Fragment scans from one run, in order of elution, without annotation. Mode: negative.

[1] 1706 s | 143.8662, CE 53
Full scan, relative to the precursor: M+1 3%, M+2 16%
113.7440   999
51.9591   853
70.4868   823
120.8952   789
70.4906   741
132.7561   735
70.5556   709
50.4163   614

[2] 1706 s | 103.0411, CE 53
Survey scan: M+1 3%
59.4302   999
64.8205   860
87.3508   856
55.7674   817

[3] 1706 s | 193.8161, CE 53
132.0434   999
158.8485   999
68.9415   789
75.9963   760

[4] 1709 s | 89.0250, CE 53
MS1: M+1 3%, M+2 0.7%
89.0251   999
71.0140   30
87.0093   19

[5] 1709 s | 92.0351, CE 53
92.0353   999
88.5810   130
77.5987   118
64.3736   116

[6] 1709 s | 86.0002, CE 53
86.0004   999
55.8775   328
51.7384   284
60.4559   281
51.6782   280
54.8224   273

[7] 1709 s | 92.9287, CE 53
65.0145   999
88.3223   525
87.5912   487
58.8814   485
63.0094   481
70.1172   450
58.5822   441
60.7128   441

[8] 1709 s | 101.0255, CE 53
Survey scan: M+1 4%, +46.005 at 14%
53.0663   999
55.7865   946
53.3176   939
53.7302   816

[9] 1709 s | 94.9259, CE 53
72.2918   999
77.6928   990
71.6323   957

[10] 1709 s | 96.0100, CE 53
68.0143   999
96.0100   632
50.0034   572
66.7704   318

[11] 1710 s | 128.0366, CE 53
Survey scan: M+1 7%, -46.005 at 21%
85.9952   999
89.1810   995
86.7923   928
77.7752   874
53.3460   807
51.1260   735

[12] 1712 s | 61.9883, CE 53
61.9883   999

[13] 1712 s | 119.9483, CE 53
61.9883   999
52.9452   80
86.9836   80
66.4147   79
63.8480   74
71.7927   72
52.4392   69

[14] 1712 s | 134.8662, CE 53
134.8664   999
128.2618   169
69.1931   157
81.7681   153
76.3249   149

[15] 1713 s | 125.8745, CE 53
80.8780   999
90.3787   883
103.7693   781

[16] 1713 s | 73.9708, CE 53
54.0193   999

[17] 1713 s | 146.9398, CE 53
61.9883   999
89.0250   83
82.8674   46
82.9891   44
54.0747   37

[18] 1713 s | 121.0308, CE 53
121.0308   999
61.9187   439
95.0377   407
51.8937   357

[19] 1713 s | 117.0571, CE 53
99.9268   999
99.3489   196
72.7865   188
51.5808   188
76.6251   187
93.8323   183
58.1618   180
63.7229   173
61.9866   172
96.6495   171

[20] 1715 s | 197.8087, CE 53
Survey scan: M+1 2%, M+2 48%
162.8401   999
160.8434   449
197.8084   348
146.1403   83
63.9381   67

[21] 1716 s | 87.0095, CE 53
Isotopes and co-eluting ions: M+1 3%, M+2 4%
65.4686   999
50.7600   948
63.6877   902
51.7124   846

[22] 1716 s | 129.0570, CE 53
84.9438   999
108.1903   613
120.0550   509

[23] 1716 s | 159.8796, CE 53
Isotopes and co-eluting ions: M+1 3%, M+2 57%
141.8694   999
159.8801   550
91.9738   544
120.1440   442

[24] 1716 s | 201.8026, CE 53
164.8374   999
133.1678   465
61.0766   452
57.9754   450
51.0368   418

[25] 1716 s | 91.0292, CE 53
66.4087   999
55.2496   932

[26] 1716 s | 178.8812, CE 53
57.9756   999
141.7731   400
57.7270   352
82.4584   341
89.7564   334
79.4476   318
66.5397   308
90.3441   308
53.1170   304

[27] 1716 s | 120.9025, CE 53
98.5620   999
111.2359   956
84.6404   908
52.2156   847
54.1374   798
61.4700   785
53.4926   778

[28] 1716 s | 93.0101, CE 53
65.0144   999
93.0101   908
74.0557   392
75.0422   312
81.0498   307

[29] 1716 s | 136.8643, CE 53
93.0355   999
136.8641   445
79.9665   319
57.0497   319
52.9083   273

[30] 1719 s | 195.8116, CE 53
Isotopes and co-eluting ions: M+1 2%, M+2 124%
160.8432   999
195.8120   238
187.6396   40
128.3333   36
136.8599   36
57.1686   34
60.4644   33

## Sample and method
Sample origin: Rattus norvegicus
Acquired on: Thermo Q Exactive Orbitrap
Material: serum
Health: control (group housed)
Treatment: vehicle (saline)
Time: 3 weeks treatment
This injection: group: Control; chromatography: HILIC; SeQuant ZIC-HILIC (150 x 2.1mm,5um)
Project: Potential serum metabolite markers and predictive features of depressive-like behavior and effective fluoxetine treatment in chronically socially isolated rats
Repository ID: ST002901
